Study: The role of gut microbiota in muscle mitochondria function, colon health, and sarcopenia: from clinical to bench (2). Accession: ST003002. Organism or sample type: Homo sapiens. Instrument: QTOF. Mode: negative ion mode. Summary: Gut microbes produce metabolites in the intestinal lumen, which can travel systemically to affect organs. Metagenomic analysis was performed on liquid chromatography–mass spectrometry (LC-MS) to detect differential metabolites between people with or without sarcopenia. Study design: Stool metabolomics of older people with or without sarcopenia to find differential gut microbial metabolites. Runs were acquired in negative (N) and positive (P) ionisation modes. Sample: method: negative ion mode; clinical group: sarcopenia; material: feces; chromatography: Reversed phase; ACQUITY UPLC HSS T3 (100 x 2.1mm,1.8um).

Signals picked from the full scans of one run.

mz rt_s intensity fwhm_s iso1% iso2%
346.149 232 4.8e2 2 - -
261.134 232 4.1e2 5 - -
254.067 232 9.4e2 4 - -
371.920 232 9.2e2 2 - -
369.923 232 8.8e2 3 - -
157.087 232 8.2e2 21 - -
231.124 232 6.8e2 5 - -
195.066 232 6.6e2 4 - -
345.105 232 5.4e2 4 - -
383.119 232 3.8e2 3 - -
361.223 232 3.6e2 4 - -
237.080 232 2.8e2 5 - -
333.134 233 1.1e3 3 - -
405.115 233 3.0e2 3 - -
317.107 233 2.7e2 2 - -
305.067 233 1.9e3 6 20 -
396.129 233 9.2e2 3 - -
343.046 233 4.4e2 7 - -
371.115 233 4.1e2 7 - -
189.019 233 3.7e2 3 - -
955.968 233 2.8e2 7 - -
361.056 233 2.7e2 4 - -
339.075 234 1.3e3 4 - -
394.113 234 8.2e2 3 - -
325.095 234 7.9e2 7 - -
217.108 234 1.4e3 4 - -
305.150 234 1.2e3 3 - -
408.129 234 9.3e2 3 - -
719.232 234 7.5e2 3 - -
494.275 234 5.8e2 2 - -
381.110 234 5.0e2 3 - -
195.030 234 3.6e2 5 - -
557.323 234 3.2e2 2 - -
127.077 235 1.2e3 3 - -
348.165 235 8.0e2 2 - -
321.146 235 7.1e2 4 - -
313.071 235 6.6e2 5 - -
402.071 235 5.9e2 3 - -
351.151 235 5.5e2 23 - -
784.243 235 5.0e2 3 - -
343.118 235 4.8e2 7 - -
293.896 235 4.6e2 2 - -
584.342 235 4.5e2 3 - -
315.087 235 3.5e2 9 - -
275.149 235 6.7e2 3 - -
291.900 235 6.0e2 4 - -
345.098 235 5.8e2 4 - -
581.368 235 4.4e2 2 - -
402.151 235 4.3e2 4 - -
411.071 235 4.1e2 3 - -
387.129 235 3.7e2 2 - -
168.887 235 3.7e2 14 - -
231.123 235 2.9e2 5 - -
287.186 236 1.8e3 3 - -
273.077 236 1.3e3 3 - -
317.066 236 7.5e2 3 - -
149.025 236 4.4e2 2 - -
347.113 236 4.0e2 5 - -
108.022 236 3.7e2 2 - -
170.884 236 3.0e2 5 - -
575.270 236 1.2e3 3 32 -
611.247 236 5.9e2 3 - -
638.265 236 4.0e2 2 - -
611.201 236 3.9e2 5 - -
78.959 236 3.1e2 6 - -
372.129 237 1.5e3 3 23 -
370.113 237 1.3e3 6 - -
433.998 237 8.9e2 6 - -
187.007 237 7.5e2 5 - -
343.095 237 5.9e2 4 - -
407.100 237 5.5e2 4 - -
291.123 237 5.1e2 4 - -
179.071 237 4.9e2 4 - -
129.056 237 4.8e2 4 - -
435.995 237 4.5e2 5 - -
469.966 237 2.7e2 3 - -
209.949 237 6.2e2 58 - -
195.933 237 3.9e2 23 - -
423.169 238 2.9e2 4 - -
414.151 238 2.8e2 6 - -
259.118 239 5.7e2 4 - -
400.170 239 5.6e2 16 - -
203.832 239 3.6e2 10 - -
287.092 239 1.6e3 3 - -
527.190 239 7.3e2 5 - -
600.337 239 7.1e2 2 - -
307.086 239 6.6e2 6 - -
215.129 239 6.3e2 19 - -
563.213 239 5.8e2 3 - -
317.113 239 5.1e2 3 - -
213.113 239 3.5e2 10 - -
179.841 239 3.4e2 4 - -
359.137 240 1.5e3 6 - -
261.161 240 1.5e3 7 - -
318.910 240 9.6e2 3 - -
316.913 240 9.5e2 3 - -
241.049 240 6.8e2 2 - -
480.238 240 6.6e2 2 - -
598.184 240 6.5e2 3 - -
525.176 240 6.1e2 5 - -
